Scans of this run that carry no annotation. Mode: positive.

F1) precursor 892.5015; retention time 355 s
101.0728 25
114.1015 18
129.1031 18
256.1692 22
293.1095 35
343.0957 18
383.1526 20
411.6515 19
413.1657 17
592.9085 22
708.1277 18
821.1887 25
889.8299 29
892.5026 100

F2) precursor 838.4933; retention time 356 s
215.1362 2
216.9629 2
266.1461 2
293.1042 2
317.0588 4
318.0651 2
344.9990 2
346.0856 2
385.1287 3
417.2581 2
816.3644 2
833.9388 2
835.5359 2
838.4915 100

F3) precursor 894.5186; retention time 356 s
147.0442 1
148.0490 1
184.1353 2
215.0400 2
282.1544 1
293.0993 1
293.1257 2
333.1513 1
709.7693 1
852.4561 1
852.5168 1
876.6881 2
892.4988 3
894.5183 100

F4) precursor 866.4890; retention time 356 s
145.0525 3
147.0416 3
147.0710 4
161.0915 3
177.0608 2
317.0593 2
331.2161 3
384.1810 2
665.7028 2
720.0992 2
721.4243 3
863.5137 4
864.5040 40
866.4905 100

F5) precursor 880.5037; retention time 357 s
178.1252 5
261.1162 4
318.0970 4
358.2321 4
706.4435 6
736.4190 4
761.7097 4
780.4534 5
787.2012 4
851.5496 4
864.3800 4
878.4156 4
878.4809 6
880.5043 100

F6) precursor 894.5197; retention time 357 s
135.1343 1
137.0689 1
147.0452 1
317.0632 1
318.0633 1
365.1242 1
422.1342 1
434.2178 1
578.5259 1
837.7045 1
879.7290 1
891.3091 1
892.5049 6
894.5204 100

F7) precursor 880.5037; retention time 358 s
119.0455 7
121.1089 9
123.1194 9
156.0862 9
165.1547 11
200.1537 8
259.0883 11
410.1445 7
436.1964 8
654.6223 8
785.2837 8
820.9388 8
878.4879 15
880.5040 100

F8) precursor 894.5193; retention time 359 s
147.0422 1
263.0348 1
315.1994 1
317.0705 1
391.2711 1
401.1183 1
515.2668 1
523.6597 1
668.2194 1
732.2895 1
771.6807 1
889.8145 1
892.4985 2
894.5195 100

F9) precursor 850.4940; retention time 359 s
107.0829 1
109.0278 1
121.0826 1
133.9833 1
160.9982 1
175.0944 1
293.0983 1
297.0999 1
508.1289 1
637.2840 1
678.2693 1
728.3722 1
764.4545 1
850.4940 100

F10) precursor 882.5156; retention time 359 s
112.1138 6
136.0766 5
177.0495 5
216.1378 5
272.2664 5
293.1016 6
352.8395 5
383.1141 10
580.2681 6
609.7008 5
644.0481 5
833.5374 5
880.5044 17
882.5187 100

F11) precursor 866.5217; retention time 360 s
130.1002 2
167.0295 2
236.1314 2
252.9716 3
281.1668 2
319.0803 2
362.0835 3
551.1572 2
565.2786 2
626.0402 3
841.2821 2
864.3966 2
864.5133 21
866.5248 100

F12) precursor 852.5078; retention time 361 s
127.0420 2
147.0400 4
176.0771 3
283.2376 2
329.0809 3
388.0255 2
622.1307 2
722.3901 3
808.6054 3
848.4882 3
849.4826 7
850.4908 60
850.6604 2
852.5085 100

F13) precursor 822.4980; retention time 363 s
107.0869 13
134.1098 12
159.0712 21
159.0913 15
203.0472 15
203.0841 14
206.0902 12
248.0838 12
293.1089 17
317.0615 12
522.0905 12
684.3044 17
706.8055 13
822.4999 100

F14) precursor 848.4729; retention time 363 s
145.0548 21
177.0096 27
182.9769 20
317.0684 18
352.9736 17
403.2033 20
480.1165 17
557.6595 18
672.8267 19
716.5124 20
767.2784 21
777.2520 20
831.3393 20
848.4666 100

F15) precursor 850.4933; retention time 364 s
141.0500 1
145.0308 1
147.0441 2
185.0970 1
239.1370 1
317.0622 1
329.0735 1
360.4429 2
435.0754 1
479.1425 1
589.2635 1
707.5193 1
848.4581 2
850.4913 100

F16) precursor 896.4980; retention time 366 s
114.0910 10
147.0525 10
157.0266 9
179.0845 9
199.9933 14
218.9708 15
271.2108 9
728.0286 13
816.2395 9
851.2422 9
854.8893 9
894.5187 100
894.6870 10
896.4996 78

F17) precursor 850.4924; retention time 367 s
112.0844 6
114.0974 7
284.1386 7
324.1437 8
329.1352 7
368.8075 7
495.1432 9
518.1958 8
649.9706 7
688.2744 7
718.6437 7
782.2667 7
810.9313 7
850.4888 100

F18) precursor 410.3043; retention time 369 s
98.0961 6
130.0516 6
147.0518 5
151.0597 5
164.0909 5
180.0784 5
223.0726 7
232.9422 6
233.1201 9
246.1104 10
252.0829 8
306.1140 47
307.1171 9
410.3038 100

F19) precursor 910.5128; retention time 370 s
184.1516 9
230.1134 8
344.1871 8
377.1557 14
407.0939 8
420.1511 9
460.0815 8
548.2529 9
560.1892 8
733.8345 8
791.2905 8
814.1620 8
900.7898 9
910.5108 100

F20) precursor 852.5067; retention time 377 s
99.0462 13
202.0542 13
258.0633 15
317.0625 12
370.1834 10
534.2369 14
583.8851 10
774.3397 10
843.9313 13
848.4765 14
849.4827 19
850.4772 18
850.5266 16
852.5110 100

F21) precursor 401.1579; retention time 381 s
91.0552 10
94.0719 13
115.9615 19
119.0488 100
123.0420 13
140.0435 11
161.1091 10
229.9245 13
244.9620 10
267.9461 11
272.1349 11
297.9948 11
311.9458 14
387.1955 13

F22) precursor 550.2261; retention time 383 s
95.0570 13
111.0415 16
111.0720 11
113.0188 12
119.0467 11
147.0445 100
148.0484 27
213.0939 13
233.0848 9
257.0844 9
293.1030 33
294.1052 12
297.1478 9
550.2220 10

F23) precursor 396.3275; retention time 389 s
98.0963 4
127.9873 3
128.0750 3
144.0819 3
189.1115 2
228.1539 4
265.1285 3
274.0869 3
297.0724 3
321.1542 3
337.0204 3
381.1433 2
394.7521 3
396.3254 100

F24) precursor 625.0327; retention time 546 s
331.9571 3
351.9588 2
393.9700 5
413.9751 3
415.9691 3
455.9892 4
475.9942 6
477.9893 10
478.9886 2
540.0072 15
541.0114 4
558.0138 6
622.0285 100
623.0320 41

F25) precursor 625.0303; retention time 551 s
290.9328 2
311.9473 2
331.9511 3
393.9690 4
413.9758 2
415.9673 3
455.9870 4
475.9927 5
477.9891 7
540.0068 17
541.0076 4
558.0144 6
622.0300 100
623.0302 38

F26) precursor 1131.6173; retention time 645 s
98.9848 15
162.0734 24
261.0351 16
262.2522 24
263.2567 17
516.4762 62
517.4807 26
534.4882 100
535.4937 35
536.5029 18
598.1428 23
776.5116 15
952.5443 18
1131.6179 39

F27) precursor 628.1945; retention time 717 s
223.0634 45
225.0437 24
266.9991 20
281.0498 28
285.0104 29
299.0614 33
341.0161 21
355.0703 100
356.0694 38
357.0697 15
359.0256 21
371.1007 17
372.0971 14
429.0863 11

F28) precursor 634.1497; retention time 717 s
98.0218 18
209.0301 16
223.0583 19
227.0443 20
228.0368 19
285.0023 20
287.0010 19
301.0560 25
357.0663 23
358.0636 29
361.0265 17
372.1050 23
373.0811 15
634.1504 100

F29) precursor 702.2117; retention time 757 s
223.0646 51
225.0442 21
266.9963 19
281.0517 32
285.0074 46
299.0644 39
300.0638 17
341.0181 22
355.0681 100
356.0686 33
357.0619 23
359.0282 33
371.1010 28
429.0875 25

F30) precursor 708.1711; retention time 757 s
107.9652 16
151.0717 20
209.0206 18
233.1604 17
287.0044 18
342.0153 15
355.0682 29
356.0681 23
357.0656 30
358.0717 36
359.0224 20
361.0200 18
374.1148 16
708.1723 100

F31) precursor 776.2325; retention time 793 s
207.0308 13
223.0644 27
225.0450 15
281.0494 26
285.0082 24
297.0816 23
299.0627 27
355.0700 100
356.0696 22
357.0654 24
359.0256 36
360.0273 16
371.1029 35
429.0922 21

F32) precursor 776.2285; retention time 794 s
149.0422 30
167.0549 26
223.0631 50
225.0527 65
281.0524 64
285.0082 60
299.0616 69
300.0602 29
355.0720 100
356.0710 51
357.0731 31
359.0271 36
371.0984 41
429.0934 45

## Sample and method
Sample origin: Solanum tuberosum
Instrument: maXis Impact
Study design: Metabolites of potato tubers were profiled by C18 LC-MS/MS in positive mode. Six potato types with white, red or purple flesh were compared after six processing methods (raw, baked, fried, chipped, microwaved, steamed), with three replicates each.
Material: potato tuber
Strain: Purple Majesty
Flesh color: Purple
Method: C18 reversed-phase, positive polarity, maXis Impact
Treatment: Chips
Title: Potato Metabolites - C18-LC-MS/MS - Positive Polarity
